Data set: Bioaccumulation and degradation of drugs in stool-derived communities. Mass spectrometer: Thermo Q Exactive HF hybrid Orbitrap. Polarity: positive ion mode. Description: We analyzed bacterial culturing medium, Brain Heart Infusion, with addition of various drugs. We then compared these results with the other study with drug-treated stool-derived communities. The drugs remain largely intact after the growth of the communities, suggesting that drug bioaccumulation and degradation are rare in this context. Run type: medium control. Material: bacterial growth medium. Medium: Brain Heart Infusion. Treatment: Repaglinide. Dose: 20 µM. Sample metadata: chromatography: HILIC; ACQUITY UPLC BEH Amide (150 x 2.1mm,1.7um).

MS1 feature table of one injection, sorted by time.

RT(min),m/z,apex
2.45,796.3647,1.8e6
2.45,306.1473,1.4e6
2.45,554.3324,1.2e6
2.45,254.1613,1.2e6
2.45,314.2076,8.3e5
2.45,364.1883,7.7e5
2.45,736.9310,5.9e5
2.45,134.0313,5.7e5
2.46,242.1135,1.5e6
2.46,126.1027,1.2e6
2.46,221.0921,1.1e6
2.46,217.1184,7.1e5
2.46,326.7052,6.5e5
2.46,304.1505,5.2e5
2.46,391.2081,4.9e5
2.46,329.1280,4.6e5
2.46,710.4554,4.5e5
2.46,84.2664,4.3e5
2.46,444.2821,4.3e5
2.46,233.1128,3.7e5
2.46,167.0896,7.0e5
2.46,185.0921,5.8e5
2.46,440.2506,4.4e5
2.46,456.2815,4.4e5
2.46,300.2027,4.3e5
2.46,295.1765,3.7e5
2.46,375.2124,3.2e5
2.46,83.0608,3.2e5
2.47,378.2024,4.5e6
2.47,72.4882,2.5e6
2.47,330.2026,2.4e6
2.47,472.2765,2.1e6
2.47,270.1560,1.9e6
2.47,652.9045,1.9e6
2.47,274.1760,1.8e6
2.47,157.0972,1.7e6
2.47,449.2395,1.5e6
2.47,72.4895,1.4e6
2.47,357.2131,1.4e6
2.47,155.0815,1.3e6
2.47,429.2707,1.3e6
2.47,84.0812,1.2e6
2.47,289.1394,1.2e6
2.47,163.0979,1.1e6
2.47,103.0869,1.0e6
2.47,447.2271,8.7e5
2.47,263.1713,8.6e5
2.47,352.1868,8.0e5
2.47,163.1022,7.7e5
2.47,72.5997,6.8e5
2.47,198.1237,6.5e5
2.47,350.1729,5.8e5
2.47,229.1184,5.5e5
2.47,182.9851,5.1e5
2.47,318.2023,5.0e5
2.47,377.1920,4.7e5
2.47,189.0871,4.4e5
2.47,244.1293,4.2e5
2.47,289.1179,3.9e5
2.47,130.0500,3.9e5
2.47,163.3488,3.8e5
2.47,288.6789,3.2e5
2.48,411.2602,4.3e6
2.48,181.0971,2.9e6
2.48,130.0864,2.9e6
2.48,86.0604,2.0e6
2.48,187.1077,1.9e6
2.48,546.2922,1.7e6
2.48,245.1497,1.6e6
2.48,373.2447,1.6e6
2.48,262.1188,1.4e6
2.48,698.4080,1.1e6
2.48,470.2977,1.1e6
2.48,365.1920,1.0e6
2.48,218.1023,8.4e5
2.48,158.0811,7.5e5
2.48,415.2551,6.9e5
2.48,367.1499,6.9e5
2.48,359.2292,6.7e5
2.48,254.1135,5.7e5
2.48,118.5972,5.4e5
2.48,147.0895,5.3e5
2.48,201.1235,5.1e5
2.48,176.0917,5.0e5
2.48,397.2445,5.0e5
2.48,226.0821,4.9e5
2.48,226.1186,4.8e5
2.48,446.2610,4.7e5
2.48,723.4403,4.2e5
2.48,235.1189,4.1e5
2.48,385.2081,4.0e5
2.48,125.0710,3.4e5
2.48,312.1918,3.2e5
2.48,506.2975,3.2e5
2.48,239.1278,3.1e5
2.48,387.1877,3.1e5
2.48,479.2976,3.1e5
2.48,659.3399,3.9e6
2.48,686.3989,3.6e6
2.48,780.3901,3.3e6
2.48,74.0969,3.2e6
2.48,433.2422,3.1e6
2.48,245.1608,2.0e6
2.48,681.3222,2.0e6
2.48,354.2002,1.6e6
2.48,245.1245,1.3e6
2.48,310.1741,1.2e6
2.48,620.2720,8.4e5
2.48,74.9306,7.2e5
2.48,224.1757,7.2e5
2.48,720.3906,6.4e5
2.48,156.0768,5.8e5
2.48,407.2273,5.7e5
2.48,105.0371,4.6e5
2.48,322.1747,4.2e5
2.49,225.1212,3.0e6
2.49,696.3669,1.9e6
2.49,243.1339,1.8e6
2.49,89.0713,1.3e6
2.49,183.1129,1.1e6
2.49,122.0635,9.7e5
2.49,141.0659,9.1e5
2.49,134.1126,7.0e5
2.49,562.7918,6.6e5
2.49,137.0686,4.0e5
2.49,588.3032,3.9e5
2.50,551.2998,1.5e6
2.50,708.3809,1.3e6
2.50,573.2815,1.2e6
2.50,194.0223,4.9e5
2.50,525.2670,1.2e6
2.50,730.3618,9.1e5
2.50,201.0869,7.5e5
2.50,259.1030,7.2e5
2.50,245.0896,6.5e5
2.51,245.0509,3.2e6
2.51,247.1030,1.7e6
2.51,607.2754,1.3e6
2.51,315.0902,1.2e6
2.51,267.0716,7.9e5
2.51,383.0777,6.2e5
2.51,327.0903,4.8e5
2.51,218.1517,4.4e5
2.51,675.2629,4.4e5
2.51,455.2255,4.0e5
2.51,637.2180,3.8e5
2.51,709.2558,3.6e5
2.51,403.0464,3.4e5
2.52,498.9013,4.2e6
2.52,362.0198,3.5e6
2.52,185.1148,2.6e6
2.52,313.0382,2.3e6
2.52,294.0324,2.1e6
2.52,381.0257,1.7e6
2.52,236.0715,1.3e6
2.52,547.2487,1.2e6
2.52,136.0757,1.1e6
2.52,165.0546,1.0e6
2.52,430.0072,8.6e5
2.52,176.0658,8.4e5
2.52,641.2695,7.7e5
2.52,449.0130,7.1e5
2.52,770.8503,6.6e5
2.52,215.1266,6.5e5
2.52,569.2310,6.3e5
2.52,335.0590,5.6e5
2.52,165.0134,5.2e5
2.52,236.1119,4.9e5
2.52,703.3038,4.7e5
2.52,203.0767,4.5e5
2.52,497.9943,4.3e5
2.52,433.9999,4.0e6
2.52,87.0444,3.8e6
2.52,501.9875,2.9e6
2.52,566.8887,2.1e6
2.52,569.9747,1.6e6
2.52,637.9625,9.3e5
2.52,702.8637,9.2e5
2.52,170.1003,8.9e5
2.52,437.0861,7.2e5
2.52,705.9494,6.8e5
2.52,301.1104,6.8e5
2.52,132.0033,6.6e5
2.52,505.0734,6.6e5
2.52,101.0035,6.2e5
2.52,369.0983,5.8e5
2.52,350.1211,5.8e5
2.52,573.0607,5.6e5
2.52,206.0400,5.3e5
2.52,838.8373,4.7e5
2.52,163.0474,4.5e5
2.52,725.2849,4.1e5
2.52,773.9363,3.8e5
2.52,841.9228,3.6e5
2.53,634.8761,1.6e6
2.53,399.2350,8.6e5
2.53,119.0835,7.2e5
2.53,80.1314,6.6e5
2.53,105.0426,6.1e5
2.53,523.2121,5.0e5
2.53,331.0855,4.1e5
2.53,577.2270,3.5e5
2.54,301.0747,3.0e6
2.54,126.1366,2.8e6
2.54,369.0622,1.5e6
2.54,277.1135,1.2e6
2.54,376.1868,1.0e6
2.54,313.0746,1.0e6
2.54,381.0621,7.4e5
2.54,345.1010,7.3e5
2.54,330.1401,6.9e5
2.54,263.0978,6.7e5
2.54,519.1863,6.2e5
2.54,437.0495,6.0e5
2.54,340.1845,5.9e5
2.54,513.2320,5.9e5
2.54,555.2451,5.8e5
2.54,413.0883,5.3e5
2.54,541.1681,5.1e5
2.54,449.0499,4.9e5
2.54,424.2168,4.9e5
2.54,589.1463,4.8e5
2.54,274.0273,4.6e5
2.54,517.0369,4.6e5
2.54,416.1390,3.1e5
2.54,146.1176,4.0e6
2.54,377.9760,2.6e6
2.54,296.0093,1.9e6
2.54,180.0743,1.6e6
2.54,445.9635,1.5e6
2.54,497.2043,1.4e6
2.54,521.1599,1.2e6
2.54,513.9509,8.6e5
2.54,284.0092,8.2e5
2.54,318.2024,7.5e5
2.54,491.2501,7.2e5
2.54,581.9380,4.8e5
2.54,398.1275,4.7e5
2.54,351.9971,4.1e5
2.54,343.0489,4.0e5
2.54,402.1241,3.8e5
2.54,304.1244,3.5e5
2.54,372.1130,3.1e5
2.55,148.0345,3.3e6
2.55,228.0219,2.7e6
2.55,216.0219,1.3e6
2.55,209.0921,7.9e5
2.55,274.1764,7.0e5
2.55,363.9969,6.0e5
2.55,275.0614,5.8e5
2.55,552.2154,5.5e5
2.55,431.9842,4.3e5
2.55,649.9254,4.1e5
2.55,338.1693,3.9e5
2.55,118.1228,3.6e5
2.55,280.1378,3.5e5
2.55,265.0593,3.4e5
2.55,375.1876,3.1e5
2.56,475.2225,2.1e6
2.56,499.1774,1.8e6
2.56,221.0955,1.6e6
2.56,249.0847,8.7e5
2.56,402.2346,7.9e5
2.56,215.0403,7.4e5
2.56,379.0464,7.2e5
2.56,296.1583,5.8e5
2.56,394.1586,5.2e5
2.56,173.0921,4.5e5
2.56,384.1121,4.1e5
2.56,528.3027,3.9e5
2.56,143.1180,3.8e5
2.56,373.1588,3.7e5
2.56,648.2635,3.6e5
2.56,280.0906,3.2e5
2.56,69.0340,2.8e6
2.56,167.0815,1.5e6
2.56,311.0589,1.4e6
2.56,393.0258,1.2e6
2.56,316.1868,9.2e5
2.56,271.0402,8.5e5
2.56,186.0873,8.0e5
2.56,299.0589,6.0e5
2.56,523.2016,5.5e5
2.56,461.0133,5.3e5
2.56,318.1485,5.0e5
2.56,429.1979,4.3e5
2.56,197.0533,3.4e5
2.56,187.1132,3.2e5
2.57,184.0944,3.2e6
2.57,205.0683,2.4e6
2.57,247.0802,2.2e6
2.57,325.0384,2.0e6
2.57,303.0565,1.9e6
2.57,227.1027,1.9e6
2.57,225.0345,1.4e6
2.57,530.2334,1.3e6
2.57,626.2798,1.3e6
2.57,255.1316,1.2e6
2.57,514.2873,1.1e6
2.57,360.2130,1.1e6
2.57,372.1765,7.0e5
2.57,153.0659,6.9e5
2.57,243.0775,6.7e5
2.57,380.1428,6.5e5
2.57,593.2545,6.2e5
2.57,68.0500,5.9e5
2.57,105.0679,5.6e5
2.57,536.2689,5.5e5
2.57,382.1952,5.3e5
2.57,467.1752,4.8e5
2.57,290.1088,4.1e5
2.57,104.9925,3.6e5
2.57,344.1450,3.6e5
2.57,258.1086,3.1e5
2.58,354.0773,4.3e6
2.58,100.0760,2.1e6
2.58,371.2290,2.0e6
2.58,101.0600,1.8e6
2.58,358.1610,1.8e6
2.58,199.1078,1.7e6
2.58,117.0680,1.3e6
2.58,571.2724,1.3e6
2.58,628.3301,1.2e6
2.58,501.2190,1.2e6
2.58,272.1605,1.1e6
2.58,138.0526,1.1e6
2.58,431.1879,1.0e6
2.58,445.1929,9.1e5
2.58,518.2458,8.7e5
2.58,553.3344,8.2e5
2.58,231.0977,8.1e5
2.58,477.2377,7.9e5
2.58,126.0220,7.6e5
2.58,418.1455,7.6e5
2.58,326.1823,6.3e5
2.58,405.2125,5.7e5
2.58,358.1974,5.6e5
2.58,264.1079,5.1e5
2.58,650.3118,5.1e5
2.58,244.0930,4.6e5
2.58,575.3161,4.5e5
2.58,546.2594,4.1e5
2.58,572.2935,3.9e5
2.58,383.2290,3.5e5
2.58,597.2889,3.4e5
2.58,308.1581,4.4e6
2.58,229.1183,1.9e6
2.58,274.0911,1.9e6
2.58,277.0900,1.4e6
2.58,327.1163,1.4e6
2.58,365.1800,8.7e5
2.58,273.0880,3.9e5
2.58,499.2196,3.9e5
2.59,387.2238,4.5e6
2.59,373.2810,4.1e6
2.59,225.0983,3.0e6
2.59,253.1184,3.0e6
2.59,316.1367,2.6e6
2.59,312.1530,2.4e6
2.59,281.0743,1.8e6
2.59,295.1289,1.6e6
2.59,330.1296,1.3e6
2.59,148.0968,1.2e6
2.59,354.1644,1.2e6
2.59,275.1006,1.1e6
2.59,510.2328,1.0e6
2.59,472.2055,9.7e5
2.59,557.8188,9.1e5
2.59,359.2289,8.9e5
2.59,378.1271,8.4e5
2.59,198.0974,7.8e5
2.59,334.1973,7.7e5
2.59,368.1798,7.6e5
2.59,381.2113,6.7e5
2.59,379.1953,6.5e5
2.59,395.1900,6.2e5
2.59,324.1549,5.7e5
2.59,281.1132,5.6e5
2.59,111.5895,5.6e5
2.59,347.1561,5.4e5
2.59,144.0655,5.3e5
2.59,439.2168,4.1e5
2.59,242.1499,4.0e5
2.59,356.1796,3.9e5
2.59,419.2443,3.8e5
2.59,280.1291,3.8e5
2.59,160.0969,3.3e5
2.59,350.1720,3.2e5
2.60,585.3243,4.3e6
2.60,144.1019,3.8e6
2.60,706.3746,3.8e6
2.60,728.3048,3.2e6
2.60,690.3435,2.9e6
2.60,356.1452,2.8e6
2.60,282.1424,2.5e6
2.60,325.1483,2.2e6
2.60,607.3065,1.7e6
2.60,310.1760,1.5e6
2.60,328.1391,1.4e6
2.60,342.1637,1.4e6
